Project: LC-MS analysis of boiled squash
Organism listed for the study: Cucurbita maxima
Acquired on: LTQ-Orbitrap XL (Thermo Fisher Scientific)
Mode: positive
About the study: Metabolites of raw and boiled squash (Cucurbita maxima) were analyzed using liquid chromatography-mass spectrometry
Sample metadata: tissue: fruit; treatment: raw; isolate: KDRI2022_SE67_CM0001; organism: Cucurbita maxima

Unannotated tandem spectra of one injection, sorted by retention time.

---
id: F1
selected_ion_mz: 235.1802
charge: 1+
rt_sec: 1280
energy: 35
mass_to_charge: [86.0247,87.0527]
rel: [1000,59]

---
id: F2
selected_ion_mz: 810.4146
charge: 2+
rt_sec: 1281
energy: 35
mass_to_charge: [666.0783,679.8109,680.4776,722.6021,736.5350,737.4426,788.0593,793.6344,1164.5170,1165.5660]
rel: [149,322,283,145,1000,148,185,97,188,101]

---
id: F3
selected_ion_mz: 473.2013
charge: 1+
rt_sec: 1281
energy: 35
mass_to_charge: [206.9767,249.2971,293.3306,311.1380,411.3403,413.1339,427.1781,437.1546,454.3556,455.1464]
rel: [175,91,147,1000,214,130,95,254,164,336]

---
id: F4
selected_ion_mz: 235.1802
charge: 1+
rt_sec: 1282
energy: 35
mass_to_charge: [86.0400,87.1076]
rel: [1000,61]

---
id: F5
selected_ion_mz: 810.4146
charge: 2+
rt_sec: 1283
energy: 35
mass_to_charge: [666.5236,679.7963,680.4922,722.6779,736.3345,737.0920,788.0508,1164.5184,1165.5222,1221.5426]
rel: [135,435,482,184,1000,751,231,304,144,124]

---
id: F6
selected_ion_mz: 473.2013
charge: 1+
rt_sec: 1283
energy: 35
mass_to_charge: [207.1653,249.0371,311.1561,333.1906,345.2649,411.4320,413.2040,437.1583,454.2762,455.2462]
rel: [1000,193,687,163,143,204,195,181,193,619]

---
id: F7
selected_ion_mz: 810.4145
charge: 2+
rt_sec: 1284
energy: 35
mass_to_charge: [666.1201,680.0553,722.5887,736.5212,737.4396,788.0546,1065.4467,1164.4316,1165.4802,1221.5415]
rel: [142,562,136,1000,149,167,88,230,126,76]

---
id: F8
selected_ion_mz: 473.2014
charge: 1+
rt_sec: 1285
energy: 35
mass_to_charge: [207.2508,224.8685,311.2908,341.0666,411.1996,413.2684,426.9743,437.2167,454.2591,455.2337]
rel: [529,375,920,423,513,224,277,541,538,1000]

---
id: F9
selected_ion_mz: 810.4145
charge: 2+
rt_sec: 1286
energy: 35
mass_to_charge: [666.1597,679.7718,680.4958,722.6068,736.3863,737.0333,788.0120,1164.4399,1165.5465,1221.4930]
rel: [238,506,431,206,1000,756,213,299,206,126]

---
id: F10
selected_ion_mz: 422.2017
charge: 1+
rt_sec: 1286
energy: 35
mass_to_charge: [165.0893,206.9715,224.9655,242.1447,242.8221,403.4350,404.1919,404.7969]
rel: [44,152,448,112,1000,47,120,116]

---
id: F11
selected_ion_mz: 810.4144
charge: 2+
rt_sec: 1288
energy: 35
mass_to_charge: [666.0143,680.0415,722.4026,736.2856,737.0250,787.8550,788.6922,1065.4176,1164.4299,1165.5024]
rel: [235,809,145,1000,887,177,168,137,334,180]

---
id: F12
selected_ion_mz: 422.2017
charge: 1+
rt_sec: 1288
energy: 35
mass_to_charge: [207.0725,225.1351,242.7454,404.0939,404.8823]
rel: [142,282,1000,181,54]

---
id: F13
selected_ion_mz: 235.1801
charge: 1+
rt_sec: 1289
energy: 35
mass_to_charge: [85.9946,87.1353]
rel: [1000,49]

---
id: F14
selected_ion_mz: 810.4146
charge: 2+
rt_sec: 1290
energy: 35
mass_to_charge: [665.8499,679.7674,680.5405,722.5750,736.3402,737.0519,788.0444,1065.4131,1164.4392,1165.4908]
rel: [150,486,467,187,1000,797,265,142,306,160]

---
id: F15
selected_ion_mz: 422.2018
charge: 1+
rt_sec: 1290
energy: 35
mass_to_charge: [161.1329,207.0275,225.0156,237.1838,242.1327,242.9103,353.7796,404.0208,404.7539]
rel: [45,139,326,47,131,1000,62,142,150]

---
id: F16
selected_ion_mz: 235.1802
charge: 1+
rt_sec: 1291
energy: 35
mass_to_charge: [86.0436,87.0606]
rel: [1000,57]

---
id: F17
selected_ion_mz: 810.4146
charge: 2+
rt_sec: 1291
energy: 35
mass_to_charge: [666.0364,679.8813,680.5347,722.6270,736.6022,737.4631,788.0865,1164.4873,1165.5228,1221.5366]
rel: [150,413,292,147,1000,154,181,206,138,81]

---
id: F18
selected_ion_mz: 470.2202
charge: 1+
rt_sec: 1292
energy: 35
mass_to_charge: [164.9484,257.1390,275.2912,285.1846,303.2005,313.2290,331.1614,406.2532,434.1964,452.2454]
rel: [88,84,207,189,61,161,269,73,121,1000]

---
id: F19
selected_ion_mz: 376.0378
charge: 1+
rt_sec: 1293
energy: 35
mass_to_charge: [307.8942,308.9497]
rel: [1000,46]

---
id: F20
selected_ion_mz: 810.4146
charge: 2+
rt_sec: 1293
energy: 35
mass_to_charge: [665.7827,666.5717,679.7654,680.4796,736.3762,737.0399,788.2315,1065.3885,1164.4006,1165.5128]
rel: [123,131,501,427,1000,718,318,129,294,209]

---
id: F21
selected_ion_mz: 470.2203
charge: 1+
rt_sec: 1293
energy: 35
mass_to_charge: [165.0026,257.2056,275.1817,285.1572,303.2431,313.2045,331.1476,406.1639,434.1810,452.1897]
rel: [85,111,221,187,72,183,271,83,119,1000]

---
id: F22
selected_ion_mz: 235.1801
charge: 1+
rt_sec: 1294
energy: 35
mass_to_charge: [86.0578,87.0553]
rel: [1000,55]

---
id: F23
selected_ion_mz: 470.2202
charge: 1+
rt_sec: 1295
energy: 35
mass_to_charge: [164.9330,257.1602,275.1252,285.1234,313.1966,331.1433,434.2023,451.1782,452.1942,453.2253]
rel: [99,99,249,196,187,322,126,83,1000,248]

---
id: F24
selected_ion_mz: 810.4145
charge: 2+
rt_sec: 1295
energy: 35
mass_to_charge: [665.9955,679.9094,722.4914,736.4484,788.0259,801.6317,1065.3992,1164.4705,1165.5536,1221.4280]
rel: [162,607,154,1000,169,69,118,243,62,108]

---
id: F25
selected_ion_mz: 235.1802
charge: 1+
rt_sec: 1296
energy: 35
mass_to_charge: [86.0598,87.0773]
rel: [1000,54]

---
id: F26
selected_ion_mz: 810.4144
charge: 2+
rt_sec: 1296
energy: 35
mass_to_charge: [679.7572,680.5394,722.6266,736.0339,736.7045,787.8344,1065.4185,1164.5312,1165.5280,1221.5206]
rel: [312,291,133,107,1000,96,92,197,113,101]

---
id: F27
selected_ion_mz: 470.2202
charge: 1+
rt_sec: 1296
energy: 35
mass_to_charge: [165.0804,257.1807,275.2693,285.1255,303.1599,313.1658,331.2678,406.2048,434.2173,452.1924]
rel: [74,90,213,184,61,148,244,86,129,1000]

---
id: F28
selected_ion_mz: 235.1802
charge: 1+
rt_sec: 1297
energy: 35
mass_to_charge: [86.0552,87.0784]
rel: [1000,51]

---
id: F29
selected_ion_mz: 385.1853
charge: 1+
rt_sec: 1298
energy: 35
mass_to_charge: [223.0911]
rel: [1000]

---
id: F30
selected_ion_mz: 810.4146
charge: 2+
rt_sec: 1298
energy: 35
mass_to_charge: [665.9731,679.9556,722.5295,736.4883,788.0688,793.1119,1065.4615,1164.5220,1165.4784,1221.4946]
rel: [137,538,157,1000,180,78,97,191,72,111]

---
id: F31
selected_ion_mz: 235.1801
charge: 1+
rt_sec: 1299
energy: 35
mass_to_charge: [86.0172,87.0770]
rel: [1000,55]

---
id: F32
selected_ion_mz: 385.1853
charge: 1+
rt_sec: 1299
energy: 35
mass_to_charge: [223.0804]
rel: [1000]

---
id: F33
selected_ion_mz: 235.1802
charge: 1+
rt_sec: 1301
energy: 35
mass_to_charge: [86.0288,87.1314]
rel: [1000,50]

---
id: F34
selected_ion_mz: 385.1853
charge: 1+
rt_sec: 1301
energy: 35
mass_to_charge: [223.1031]
rel: [1000]

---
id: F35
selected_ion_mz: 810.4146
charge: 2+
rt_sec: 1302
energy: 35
mass_to_charge: [666.0511,679.9583,722.4551,736.4442,787.9730,793.2123,801.6497,1065.4465,1164.5471,1221.4822]
rel: [148,480,150,1000,180,73,71,105,209,94]

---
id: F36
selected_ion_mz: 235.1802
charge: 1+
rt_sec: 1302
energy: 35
mass_to_charge: [86.0176,87.1113]
rel: [1000,56]

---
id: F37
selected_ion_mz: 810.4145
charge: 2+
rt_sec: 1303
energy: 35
mass_to_charge: [666.0693,679.8649,680.5627,722.6335,736.2841,737.0156,788.0287,1164.4467,1165.4910,1221.5498]
rel: [208,559,427,235,1000,904,268,273,192,147]

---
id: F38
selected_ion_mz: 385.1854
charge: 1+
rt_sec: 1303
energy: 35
mass_to_charge: [137.1233,223.1774,367.2825]
rel: [40,1000,72]

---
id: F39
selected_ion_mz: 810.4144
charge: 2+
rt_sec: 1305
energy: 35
mass_to_charge: [666.0209,680.0626,722.3243,736.5290,737.4031,788.0477,1065.3873,1164.4408,1165.4703,1221.4607]
rel: [140,500,83,1000,143,156,81,212,101,77]

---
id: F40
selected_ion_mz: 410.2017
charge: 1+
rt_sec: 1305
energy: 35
mass_to_charge: [163.0128,289.0622,307.1609,323.9418,324.8520,341.9246,357.1396,375.0569]
rel: [100,198,1000,140,779,150,73,124]

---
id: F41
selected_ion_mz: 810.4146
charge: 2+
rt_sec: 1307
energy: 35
mass_to_charge: [665.8831,679.7875,680.4968,722.6488,736.3358,736.9784,788.0999,1065.3961,1164.4250,1165.5071]
rel: [160,570,561,237,1000,959,296,167,350,215]

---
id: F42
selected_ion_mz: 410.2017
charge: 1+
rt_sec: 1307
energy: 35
mass_to_charge: [162.9825,288.9981,306.9313,324.0354,324.7623,341.9638,357.0630,374.8644]
rel: [71,164,1000,122,485,108,63,119]

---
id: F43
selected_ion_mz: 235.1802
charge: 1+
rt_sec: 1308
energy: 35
mass_to_charge: [86.0595,87.1082]
rel: [1000,51]

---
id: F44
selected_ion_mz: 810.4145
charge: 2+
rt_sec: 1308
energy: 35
mass_to_charge: [679.7291,680.4908,722.3608,736.3500,737.0555,788.0060,1065.4583,1164.4612,1165.4888,1221.5891]
rel: [528,460,169,1000,790,247,156,324,205,156]

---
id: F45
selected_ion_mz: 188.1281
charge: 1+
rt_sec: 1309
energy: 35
mass_to_charge: [170.0653]
rel: [1000]

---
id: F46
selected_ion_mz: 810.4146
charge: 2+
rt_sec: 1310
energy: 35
mass_to_charge: [665.8312,680.0428,722.7220,736.5850,737.4641,787.8543,788.5287,1065.4515,1164.4619,1165.4407]
rel: [86,542,158,1000,91,100,90,90,202,103]

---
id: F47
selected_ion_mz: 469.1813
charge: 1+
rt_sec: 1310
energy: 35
mass_to_charge: [325.2538,349.1582,415.2050,433.2073,451.0765]
rel: [52,94,62,251,1000]

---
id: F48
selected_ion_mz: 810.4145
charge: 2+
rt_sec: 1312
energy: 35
mass_to_charge: [665.8891,679.7629,680.5323,722.6116,736.5904,737.4882,787.8294,788.5641,1164.4434,1165.5458]
rel: [87,271,287,102,1000,107,95,81,183,107]

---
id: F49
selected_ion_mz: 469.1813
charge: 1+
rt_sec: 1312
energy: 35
mass_to_charge: [325.1428,349.1764,415.2404,433.1055,451.1134]
rel: [60,96,56,262,1000]

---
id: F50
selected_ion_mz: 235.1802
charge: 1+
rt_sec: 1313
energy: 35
mass_to_charge: [86.0366,87.1157]
rel: [1000,53]

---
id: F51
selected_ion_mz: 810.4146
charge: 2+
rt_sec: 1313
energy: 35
mass_to_charge: [666.5245,679.7768,680.5128,723.0876,736.3382,737.0551,788.0244,1164.4828,1165.4766,1221.4950]
rel: [130,520,458,153,1000,770,262,316,162,147]

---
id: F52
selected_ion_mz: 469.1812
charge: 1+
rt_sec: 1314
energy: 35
mass_to_charge: [325.2269,349.1446,415.1079,433.1706,451.0461]
rel: [55,88,77,298,1000]

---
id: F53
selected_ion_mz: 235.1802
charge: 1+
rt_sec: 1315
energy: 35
mass_to_charge: [85.9978,87.1151]
rel: [1000,54]

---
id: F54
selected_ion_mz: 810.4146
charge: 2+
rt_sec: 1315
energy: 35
mass_to_charge: [665.8819,679.8355,680.5782,736.5450,737.4811,787.8804,1065.4703,1164.5200,1165.4857,1221.4944]
rel: [99,388,241,1000,175,118,87,194,106,106]

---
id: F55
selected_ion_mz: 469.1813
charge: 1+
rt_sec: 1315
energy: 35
mass_to_charge: [325.1487,349.2337,415.2106,433.0877,451.0905]
rel: [50,75,44,288,1000]

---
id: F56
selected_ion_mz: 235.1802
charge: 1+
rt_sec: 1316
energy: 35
mass_to_charge: [86.0003,87.0612]
rel: [1000,54]

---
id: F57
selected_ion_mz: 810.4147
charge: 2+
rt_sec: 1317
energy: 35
mass_to_charge: [665.8640,679.7615,680.4881,722.6634,736.4037,737.0444,787.8275,788.5134,1164.5413,1165.4991]
rel: [143,473,438,179,1000,754,140,147,305,156]

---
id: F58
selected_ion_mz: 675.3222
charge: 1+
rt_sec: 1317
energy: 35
mass_to_charge: [285.1165,331.3200,349.2695,351.2286,367.1859,459.1033,500.1221,511.2350,513.2648,529.1219]
rel: [68,231,480,62,318,93,61,385,267,1000]

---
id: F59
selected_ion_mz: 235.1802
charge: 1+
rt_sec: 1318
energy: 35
mass_to_charge: [86.0340,87.1137]
rel: [1000,56]

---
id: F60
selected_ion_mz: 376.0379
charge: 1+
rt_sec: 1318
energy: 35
mass_to_charge: [307.9349,308.9615]
rel: [1000,53]

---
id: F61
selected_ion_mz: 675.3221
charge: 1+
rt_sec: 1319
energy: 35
mass_to_charge: [331.1407,349.1862,367.1193,476.9774,494.9521,511.0813,513.1053,529.0767,638.8906,656.8005]
rel: [369,473,208,166,102,250,100,1000,216,236]

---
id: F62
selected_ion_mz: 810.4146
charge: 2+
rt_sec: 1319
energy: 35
mass_to_charge: [665.9719,679.9073,722.5505,736.4671,787.9778,793.2793,1065.4341,1164.4839,1165.5552,1221.4890]
rel: [135,558,133,1000,152,88,95,254,63,97]

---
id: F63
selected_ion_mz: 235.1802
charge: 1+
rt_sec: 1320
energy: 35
mass_to_charge: [86.0264,87.0760]
rel: [1000,46]

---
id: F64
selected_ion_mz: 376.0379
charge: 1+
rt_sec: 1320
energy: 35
mass_to_charge: [307.9301]
rel: [1000]

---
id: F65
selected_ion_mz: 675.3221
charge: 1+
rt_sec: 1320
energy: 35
mass_to_charge: [313.1602,331.0986,349.2028,367.0929,477.0488,495.0620,511.0389,529.0959,638.8695,656.9714]
rel: [93,372,560,205,153,119,263,1000,263,284]

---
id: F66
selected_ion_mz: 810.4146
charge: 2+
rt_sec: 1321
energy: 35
mass_to_charge: [666.0187,679.9352,722.4762,736.4815,788.0000,793.1434,801.6406,1065.4854,1164.4631,1221.4658]
rel: [131,549,152,1000,170,75,73,119,227,122]

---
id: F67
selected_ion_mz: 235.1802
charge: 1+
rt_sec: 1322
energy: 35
mass_to_charge: [86.0574,87.0879]
rel: [1000,48]

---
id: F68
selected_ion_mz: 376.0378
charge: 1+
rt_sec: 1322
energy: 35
mass_to_charge: [307.9334]
rel: [1000]

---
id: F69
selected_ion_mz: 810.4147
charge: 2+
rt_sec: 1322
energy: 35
mass_to_charge: [679.7626,680.5369,722.6335,736.2746,737.0079,787.8491,788.5457,793.2720,1164.4622,1165.4739]
rel: [529,438,218,1000,904,158,147,166,304,169]

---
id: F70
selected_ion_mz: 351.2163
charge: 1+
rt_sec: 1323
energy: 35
mass_to_charge: [287.1785,305.0450,332.9315]
rel: [66,1000,356]

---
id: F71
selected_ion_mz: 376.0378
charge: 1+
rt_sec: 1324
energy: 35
mass_to_charge: [307.9223]
rel: [1000]

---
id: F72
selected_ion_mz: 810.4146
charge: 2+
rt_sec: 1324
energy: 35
mass_to_charge: [679.9911,722.6110,736.3729,737.0212,787.7604,788.5611,1065.3694,1164.5018,1165.4768,1221.4581]
rel: [893,239,1000,835,154,176,169,378,180,151]

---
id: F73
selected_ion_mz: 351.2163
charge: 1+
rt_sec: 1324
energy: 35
mass_to_charge: [287.1253,305.0637,315.2145,331.9598,333.0994]
rel: [90,1000,67,69,470]

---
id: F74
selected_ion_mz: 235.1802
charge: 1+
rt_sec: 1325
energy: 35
mass_to_charge: [86.0398,87.1307]
rel: [1000,50]

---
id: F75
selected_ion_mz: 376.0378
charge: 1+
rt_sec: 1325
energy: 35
mass_to_charge: [307.9591]
rel: [1000]

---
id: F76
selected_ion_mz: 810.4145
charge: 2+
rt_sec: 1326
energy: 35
mass_to_charge: [665.8167,666.5795,680.0403,736.2665,736.9980,788.0806,1065.4281,1164.5098,1165.5477,1221.5010]
rel: [143,127,866,1000,866,253,130,304,175,140]

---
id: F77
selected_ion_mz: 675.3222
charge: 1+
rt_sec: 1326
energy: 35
mass_to_charge: [331.1793,349.2216,367.2654,492.8393,511.1442,513.4739,528.7277,529.3700,639.0370,656.9261]
rel: [533,649,354,152,241,189,455,1000,288,308]

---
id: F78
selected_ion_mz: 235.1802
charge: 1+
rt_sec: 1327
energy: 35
mass_to_charge: [86.0370,87.0688]
rel: [1000,50]

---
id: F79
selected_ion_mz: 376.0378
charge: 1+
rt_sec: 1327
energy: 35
mass_to_charge: [307.9440,308.9992]
rel: [1000,51]

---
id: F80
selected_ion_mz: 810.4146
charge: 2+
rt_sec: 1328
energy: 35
mass_to_charge: [666.5556,680.1490,722.3213,723.0987,736.3362,737.0641,788.0518,1065.4502,1164.4900,1165.4790]
rel: [127,778,119,117,1000,609,208,114,262,159]

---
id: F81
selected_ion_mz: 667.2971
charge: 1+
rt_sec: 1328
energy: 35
mass_to_charge: [510.1901,631.2307,635.1577]
rel: [1000,218,118]

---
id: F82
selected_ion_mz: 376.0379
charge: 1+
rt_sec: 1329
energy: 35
mass_to_charge: [307.9462,308.9571]
rel: [1000,59]

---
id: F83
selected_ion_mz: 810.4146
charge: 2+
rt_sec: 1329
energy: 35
mass_to_charge: [679.7476,680.4034,722.6291,736.3650,737.0214,788.0615,1065.4321,1164.4590,1165.4856,1221.5225]
rel: [470,327,203,1000,717,252,135,270,191,138]

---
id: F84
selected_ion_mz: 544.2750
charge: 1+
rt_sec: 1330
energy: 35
mass_to_charge: [241.1404,283.2544,301.1955,318.1254,318.8153,329.0521,347.2499,363.4171,364.7313,526.5494]
rel: [121,177,418,134,1000,122,556,55,766,301]

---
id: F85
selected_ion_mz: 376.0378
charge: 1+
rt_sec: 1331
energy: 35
mass_to_charge: [307.9813]
rel: [1000]

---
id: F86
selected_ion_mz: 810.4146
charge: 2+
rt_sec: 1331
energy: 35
mass_to_charge: [666.0985,679.7957,680.5259,722.6057,736.7001,787.8253,788.5850,1065.3853,1164.4482,1165.4912]
rel: [118,279,282,105,1000,92,86,79,163,100]

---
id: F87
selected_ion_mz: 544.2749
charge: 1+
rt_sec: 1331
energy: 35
mass_to_charge: [241.2471,283.2159,301.2481,318.2043,318.9854,329.1202,347.1583,364.8658,525.9492,526.7016]
rel: [192,232,604,315,1000,225,844,868,132,252]

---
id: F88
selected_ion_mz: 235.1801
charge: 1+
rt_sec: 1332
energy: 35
mass_to_charge: [86.0236,87.0258]
rel: [1000,60]

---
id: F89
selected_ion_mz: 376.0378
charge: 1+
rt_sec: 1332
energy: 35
mass_to_charge: [307.9405]
rel: [1000]

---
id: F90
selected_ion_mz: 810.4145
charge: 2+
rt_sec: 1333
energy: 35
mass_to_charge: [665.8840,679.8476,680.5384,723.0851,736.5328,737.4783,788.0353,1065.4314,1164.4720,1165.5243]
rel: [90,336,230,89,1000,151,132,88,201,100]

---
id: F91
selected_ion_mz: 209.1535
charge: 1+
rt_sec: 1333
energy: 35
mass_to_charge: [83.0995,151.0780,167.0806]
rel: [73,835,1000]

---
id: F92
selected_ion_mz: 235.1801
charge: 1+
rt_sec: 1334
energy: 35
mass_to_charge: [86.0616,87.0453]
rel: [1000,57]

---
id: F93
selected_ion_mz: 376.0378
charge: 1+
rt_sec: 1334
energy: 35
mass_to_charge: [307.9536,308.9394]
rel: [1000,83]

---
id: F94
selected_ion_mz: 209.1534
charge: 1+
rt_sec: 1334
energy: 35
mass_to_charge: [83.0978,109.0659,149.1143,151.0584,152.0990,167.0715,168.1184]
rel: [90,70,47,940,63,1000,109]

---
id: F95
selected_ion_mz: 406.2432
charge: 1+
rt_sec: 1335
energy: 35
mass_to_charge: [151.0765,167.0931,209.0813,227.1718,388.6818]
rel: [43,43,1000,154,52]

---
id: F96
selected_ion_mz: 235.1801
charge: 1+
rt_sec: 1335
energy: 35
mass_to_charge: [86.0018,87.0341]
rel: [1000,53]

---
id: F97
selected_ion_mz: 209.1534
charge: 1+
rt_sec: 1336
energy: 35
mass_to_charge: [83.1049,109.0957,151.0653,152.1605,167.0704,168.2057]
rel: [84,73,894,61,1000,95]

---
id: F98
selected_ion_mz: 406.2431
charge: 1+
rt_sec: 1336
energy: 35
mass_to_charge: [209.1198,226.9487]
rel: [1000,207]

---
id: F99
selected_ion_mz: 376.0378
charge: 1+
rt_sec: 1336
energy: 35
mass_to_charge: [307.9670,309.0775]
rel: [1000,66]

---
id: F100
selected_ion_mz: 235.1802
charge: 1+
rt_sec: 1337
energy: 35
mass_to_charge: [86.0409,87.0515]
rel: [1000,53]
